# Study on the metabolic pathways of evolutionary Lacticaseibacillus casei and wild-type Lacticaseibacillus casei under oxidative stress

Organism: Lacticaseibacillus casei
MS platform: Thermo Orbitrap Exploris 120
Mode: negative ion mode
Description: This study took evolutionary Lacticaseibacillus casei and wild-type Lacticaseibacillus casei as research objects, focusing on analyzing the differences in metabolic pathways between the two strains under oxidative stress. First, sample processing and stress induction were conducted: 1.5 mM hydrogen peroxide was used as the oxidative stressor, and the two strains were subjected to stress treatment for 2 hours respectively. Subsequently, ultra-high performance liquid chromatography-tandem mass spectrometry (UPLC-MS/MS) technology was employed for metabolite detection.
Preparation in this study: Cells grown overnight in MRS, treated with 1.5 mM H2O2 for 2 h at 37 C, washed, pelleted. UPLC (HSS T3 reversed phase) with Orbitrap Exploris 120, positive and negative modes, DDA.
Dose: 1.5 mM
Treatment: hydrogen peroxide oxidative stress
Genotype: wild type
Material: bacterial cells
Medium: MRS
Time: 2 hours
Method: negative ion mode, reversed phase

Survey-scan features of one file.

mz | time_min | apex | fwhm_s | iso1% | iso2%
75.0087 | 4.99 | 2.5e6 | 9 | - | -
101.9338 | 5.00 | 2.9e6 | 4 | - | -
114.9341 | 5.00 | 2.7e6 | 14 | - | -
118.9269 | 5.00 | 1.5e6 | 2 | - | -
98.9391 | 5.00 | 1.3e6 | 4 | - | -
329.2334 | 5.01 | 2.2e6 | 3 | 23 | -
469.2574 | 5.01 | 1.4e6 | 51 | - | -
113.0244 | 5.01 | 5.4e5 | 3 | - | -
448.3067 | 5.01 | 5.1e5 | 2 | 25 | -
128.0353 | 5.03 | 8.4e5 | 28 | - | -
129.0558 | 5.04 | 7.2e5 | 13 | 10 | -
236.1055 | 5.04 | 5.4e5 | 3 | - | -
329.1527 | 5.04 | 4.2e5 | 2 | 24 | 33
91.0037 | 5.05 | 1.1e6 | 5 | - | -
118.9269 | 5.05 | 1.4e6 | 3 | - | -
101.9337 | 5.08 | 3.0e6 | 3 | - | -
75.0087 | 5.08 | 2.3e6 | 12 | - | -
113.0244 | 5.08 | 5.7e5 | 48 | - | -
118.9327 | 5.08 | 5.4e5 | 8 | - | -
118.9327 | 5.10 | 5.3e5 | 2 | - | -
101.9338 | 5.11 | 3.2e6 | 3 | - | -
98.9391 | 5.11 | 1.4e6 | 2 | - | -
91.0037 | 5.11 | 1.1e6 | 4 | - | -
214.8594 | 5.12 | 1.0e6 | 57 | - | -
118.9269 | 5.14 | 1.5e6 | 6 | - | -
378.2416 | 5.15 | 8.2e5 | 3 | 17 | -
118.9328 | 5.16 | 5.4e5 | 7 | - | -
236.8171 | 5.16 | 5.2e5 | 58 | - | -
309.1709 | 5.17 | 5.0e5 | 6 | - | -
299.7764 | 5.17 | 4.4e5 | 45 | - | -
646.3296 | 5.17 | 8.9e5 | 58 | - | -
112.9857 | 5.18 | 2.3e6 | 67 | - | -
118.9269 | 5.18 | 1.6e6 | 2 | 6 | -
327.2179 | 5.18 | 5.3e5 | 6 | - | -
645.3261 | 5.19 | 2.8e6 | 60 | - | -
431.1841 | 5.19 | 2.1e6 | 2 | 21 | -
420.2505 | 5.19 | 2.2e6 | 2 | 25 | -
492.1810 | 5.19 | 6.1e5 | 2 | 44 | -
793.4019 | 5.19 | 5.1e5 | 3 | 45 | -
374.2449 | 5.19 | 4.8e5 | 2 | 27 | -
118.9269 | 5.20 | 1.6e6 | 2 | 6 | -
98.9392 | 5.20 | 1.5e6 | 5 | - | -
91.0037 | 5.20 | 9.6e5 | 2 | - | -
101.9338 | 5.20 | 3.3e6 | 3 | - | -
291.1967 | 5.21 | 5.4e5 | 3 | 18 | -
345.2282 | 5.21 | 2.4e6 | 3 | 22 | 3
309.2073 | 5.21 | 1.4e6 | 4 | 21 | -
91.0037 | 5.22 | 1.0e6 | 3 | - | -
118.9269 | 5.24 | 1.6e6 | 3 | - | -
234.8200 | 5.24 | 1.4e6 | 61 | - | -
539.2994 | 5.24 | 7.8e5 | 44 | - | -
239.1291 | 5.24 | 1.8e6 | 2 | 17 | -
132.9235 | 5.24 | 1.0e6 | 12 | - | -
700.3224 | 5.25 | 6.2e5 | 42 | - | -
349.2151 | 5.25 | 1.1e6 | 6 | 20 | 31
413.1639 | 5.25 | 6.9e5 | 5 | 25 | 46
381.2260 | 5.25 | 6.9e5 | 5 | 23 | -
118.9270 | 5.27 | 1.5e6 | 3 | - | -
118.9328 | 5.28 | 5.3e5 | 3 | - | -
194.0824 | 5.29 | 6.6e5 | 2 | - | -
116.9211 | 5.30 | 5.8e5 | 5 | - | -
295.7364 | 5.30 | 8.0e5 | 55 | - | -
117.0194 | 5.30 | 7.4e5 | 81 | - | -
309.2073 | 5.31 | 1.4e6 | 5 | - | -
316.7789 | 5.31 | 8.7e5 | 63 | - | -
700.8238 | 5.31 | 4.1e5 | 40 | 32 | -
215.1653 | 5.31 | 8.9e5 | 2 | 12 | -
129.0557 | 5.31 | 6.4e5 | 40 | - | -
75.0088 | 5.32 | 2.0e6 | 1 | - | -
329.2336 | 5.32 | 9.4e5 | 7 | - | -
368.9766 | 5.32 | 5.6e5 | 6 | - | -
327.2179 | 5.32 | 4.2e5 | 6 | - | -
98.9392 | 5.32 | 1.8e6 | 10 | - | -
128.0353 | 5.32 | 7.9e5 | 21 | - | -
75.0087 | 5.33 | 2.1e6 | 3 | - | -
118.9269 | 5.33 | 1.6e6 | 3 | 6 | -
412.9664 | 5.33 | 1.1e6 | 6 | 9 | -
114.9341 | 5.35 | 2.9e6 | 24 | - | -
192.9289 | 5.35 | 1.1e6 | 84 | - | -
218.8529 | 5.35 | 8.9e5 | 58 | - | -
174.8639 | 5.36 | 6.8e5 | 54 | - | -
384.1609 | 5.36 | 4.7e5 | 11 | - | -
118.9269 | 5.37 | 1.6e6 | 2 | - | -
98.9392 | 5.38 | 1.8e6 | 3 | - | -
194.9244 | 5.38 | 4.9e5 | 73 | - | -
340.8596 | 5.38 | 5.0e5 | 48 | - | -
374.1321 | 5.39 | 1.0e6 | 8 | 28 | -
418.0715 | 5.39 | 4.2e5 | 8 | - | -
118.9269 | 5.39 | 1.6e6 | 4 | - | -
286.8412 | 5.39 | 4.0e5 | 14 | - | -
355.1581 | 5.39 | 2.3e6 | 9 | 26 | -
279.1602 | 5.39 | 1.1e6 | 3 | 17 | -
116.9216 | 5.39 | 7.2e5 | 1 | - | -
116.9340 | 5.39 | 5.0e5 | 52 | - | -
98.9391 | 5.40 | 2.0e6 | 4 | - | -
279.7672 | 5.40 | 8.0e5 | 75 | - | -
394.3327 | 5.40 | 4.9e5 | 10 | - | -
318.7789 | 5.40 | 4.9e5 | 51 | - | -
241.7934 | 5.40 | 4.5e5 | 68 | - | -
315.2541 | 5.40 | 2.6e6 | 3 | 19 | -
